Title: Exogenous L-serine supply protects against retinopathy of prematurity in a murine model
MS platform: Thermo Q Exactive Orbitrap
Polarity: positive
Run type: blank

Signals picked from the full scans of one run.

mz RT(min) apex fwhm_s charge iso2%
203.955 23.51 7.2e3 182 - -
162.131 23.53 2.6e4 25 - -
294.876 23.53 1.4e4 102 - -
296.045 23.53 8.2e3 61 - -
293.062 23.53 8.1e3 175 - -
298.186 23.53 7.4e3 48 - -
90.055 23.53 7.1e3 5 - -
191.073 23.53 6.2e3 134 - -
192.159 23.53 5.9e3 92 - -
258.946 23.55 9.7e3 123 - -
87.100 23.55 6.8e3 21 - -
145.133 23.55 5.9e3 32 - -
277.981 23.55 5.5e3 22 - -
98.097 23.57 2.4e4 47 - -
78.985 23.57 5.8e3 41 - -
109.076 23.57 5.5e3 37 - -
145.014 23.60 2.2e4 17 - -
175.077 23.60 5.7e3 15 - -
262.899 23.60 5.5e3 21 - -
215.157 23.64 6.3e3 33 - -
84.677 23.69 7.6e3 142 - -
112.076 23.71 7.4e3 266 - -
123.080 23.71 6.6e3 15 - -
208.938 23.74 6.8e3 11 - -
225.195 23.74 6.2e3 18 - -
154.133 23.74 5.8e3 33 - -
212.961 23.76 5.7e3 41 - -
316.284 23.76 5.6e3 12 - -
241.031 23.78 7.5e3 32 - -
164.066 23.78 6.4e3 21 - -
246.076 23.78 5.5e3 43 - -
399.346 23.80 5.6e3 30 - -
105.954 23.83 4.0e4 35 - -
145.013 23.83 2.3e4 14 - -
247.021 23.83 6.0e3 17 - -
378.861 23.83 6.0e3 55 - -
302.880 23.83 5.7e3 21 - -
146.948 23.87 7.8e3 10 - -
242.104 23.87 7.6e3 138 - -
238.963 23.87 6.3e3 47 - -
152.106 23.87 6.0e3 10 - -
145.133 23.87 5.8e3 41 - -
72.045 23.90 6.1e3 28 - -
109.076 23.90 5.8e3 30 - -
212.164 23.94 5.8e3 77 - -
145.013 23.96 2.5e4 10 - -
137.045 23.96 7.1e3 63 - -
153.091 23.96 6.9e3 110 - -
359.024 23.96 6.3e3 17 - -
266.074 23.96 5.7e3 10 - -
239.997 23.99 5.6e3 29 - -
172.169 24.01 6.2e3 47 - -
402.898 24.03 6.4e3 25 - -
144.950 24.06 2.4e4 18 - -
146.947 24.06 1.1e4 57 - -
247.021 24.06 5.6e3 14 - -
322.866 24.08 9.6e3 106 - -
225.041 24.08 5.7e3 37 - -
173.128 24.10 1.3e4 66 - -
198.970 24.10 7.5e3 33 - -
227.113 24.10 6.0e3 39 - -
112.087 24.10 5.8e3 35 - -
130.050 24.13 7.2e3 33 - -
316.283 24.15 6.6e3 25 - -
78.985 24.17 5.8e3 11 - -
110.060 24.17 5.7e3 17 - -
88.458 24.17 5.5e3 48 - -
306.851 24.20 8.5e3 229 - -
229.143 24.20 7.1e3 72 - -
285.297 24.20 6.8e3 28 - -
171.099 24.20 6.5e3 43 - -
311.261 24.22 5.7e3 22 - -
144.950 24.24 2.2e4 17 - -
142.086 24.24 6.6e3 135 - -
251.176 24.24 6.0e3 26 - -
148.096 24.24 5.7e3 36 - -
339.344 24.24 5.7e3 26 - -
257.954 24.26 5.7e3 25 - -
288.202 24.29 6.8e3 128 - -
164.128 24.29 5.8e3 46 - -
74.086 24.38 1.1e4 11 - -
202.962 24.38 7.9e3 18 - -
152.081 24.38 6.9e3 37 - -
223.027 24.40 1.7e4 17 - -
224.944 24.40 9.5e3 15 - -
226.998 24.40 7.5e3 14 - -
186.947 24.40 6.1e3 14 - -
399.346 24.40 5.6e3 14 - -
112.980 24.43 3.0e4 17 - -
145.013 24.43 2.2e4 33 - -
213.076 24.43 1.7e4 15 - -
144.102 24.43 1.4e4 43 - -
74.108 24.43 1.1e4 39 - -
115.087 24.43 5.8e3 90 - -
109.076 24.43 5.5e3 18 - -
118.032 24.54 5.9e3 23 - -
433.330 24.56 7.1e3 138 - -
157.028 24.59 5.5e3 22 - -
175.971 24.61 5.6e3 26 - -
353.935 24.63 1.0e4 135 - -
95.049 24.63 5.5e3 11 - -
144.950 24.66 2.2e4 17 - -
225.195 24.66 6.1e3 86 - -
73.065 24.66 6.0e3 92 - -
206.024 24.68 6.9e3 36 - -
256.891 24.68 6.5e3 61 - -
224.048 24.68 5.7e3 10 - -
174.038 24.70 7.3e3 39 - -
348.245 24.70 7.3e3 17 - -
185.117 24.70 6.6e3 109 - -
156.101 24.70 6.4e3 86 - -
239.997 24.70 5.5e3 46 - -
144.951 24.72 1.8e4 17 - -
138.055 24.72 7.8e3 170 - -
241.005 24.72 6.9e3 11 - -
293.115 24.72 5.6e3 46 - -
169.133 24.75 5.7e3 86 - -
78.357 24.77 6.6e3 119 - -
252.996 24.77 6.1e3 45 - -
304.247 24.77 5.9e3 59 - -
151.123 24.77 5.8e3 18 - -
215.157 24.77 5.5e3 17 - -
212.164 24.79 6.4e3 19 - -
145.133 24.79 5.9e3 83 - -
286.041 24.79 5.9e3 22 - -
236.908 24.79 5.6e3 43 - -
276.107 24.82 6.6e3 113 - -
134.117 24.84 7.8e3 207 - -
144.065 24.84 6.2e3 7 - -
145.013 24.86 2.3e4 58 - -
83.050 24.86 7.4e3 76 - -
285.007 24.86 6.5e3 45 - -
195.087 24.86 6.2e3 54 - -
94.065 24.86 6.1e3 94 - -
126.066 24.86 5.5e3 48 - -
311.261 24.88 6.6e3 43 - -
122.969 24.88 5.6e3 119 - -
83.086 24.91 6.0e3 19 - -
213.073 24.91 5.6e3 22 - -
148.096 24.93 5.5e3 14 - -
74.108 24.95 1.3e4 58 - -
402.898 24.98 7.2e3 54 - -
334.859 24.98 5.7e3 26 - -
360.851 25.00 6.0e3 29 - -
234.909 25.02 6.6e3 39 - -
130.050 25.02 5.8e3 14 - -
308.885 25.02 5.5e3 12 - -
259.189 25.07 7.4e3 138 - -
152.081 25.07 6.2e3 47 - -
90.055 25.09 6.0e3 52 - -
118.032 25.09 6.0e3 26 - -
138.055 25.11 6.8e3 40 - -
122.008 25.11 6.4e3 21 - -
184.180 25.11 5.7e3 15 - -
164.128 25.11 5.7e3 18 - -
233.062 25.14 6.3e3 22 - -
181.118 25.16 5.9e3 80 - -
206.024 25.16 5.7e3 41 - -
164.066 25.18 5.5e3 68 - -
175.971 25.25 6.0e3 33 - -
150.054 25.25 5.6e3 30 - -
105.954 25.27 3.7e4 10 - -
219.898 25.27 8.2e3 95 - -
279.231 25.27 7.0e3 44 - -
89.940 25.27 6.1e3 72 - -
224.048 25.27 5.5e3 22 - -
175.144 25.30 4.2e4 70 - -
73.065 25.32 6.1e3 41 - -
290.085 25.32 5.6e3 69 - -
132.047 25.32 5.5e3 14 - -
324.920 25.34 1.0e4 189 - -
69.893 25.34 5.5e3 90 - -
399.346 25.37 6.5e3 39 - -
110.060 25.37 5.9e3 63 - -
347.144 25.37 5.6e3 24 - -
122.071 25.39 5.5e3 8 - -
175.057 25.44 7.0e3 88 - -
157.028 25.46 6.0e3 11 - -
221.871 25.46 5.6e3 87 - -
105.954 25.51 3.7e4 22 - -
122.008 25.51 6.8e3 47 - -
368.882 25.53 6.1e3 84 - -
321.912 25.53 6.0e3 15 - -
286.041 25.55 5.5e3 18 - -
178.950 25.57 5.5e3 41 - -
158.117 25.60 7.0e3 197 - -
238.963 25.62 6.0e3 105 - -
112.095 25.64 6.2e3 8 - -
227.113 25.67 7.1e3 29 - -
218.983 25.67 5.6e3 77 - -
146.948 25.69 7.1e3 12 - -
360.851 25.69 5.8e3 14 - -
190.126 25.71 5.6e3 15 - -
315.919 25.74 6.0e3 94 - -
402.898 25.78 6.0e3 32 - -
380.857 25.80 8.2e3 156 - -
78.357 25.80 7.4e3 34 - -
181.118 25.80 6.5e3 22 - -
144.950 25.83 2.1e4 52 - -
382.315 25.83 1.5e4 14 - -
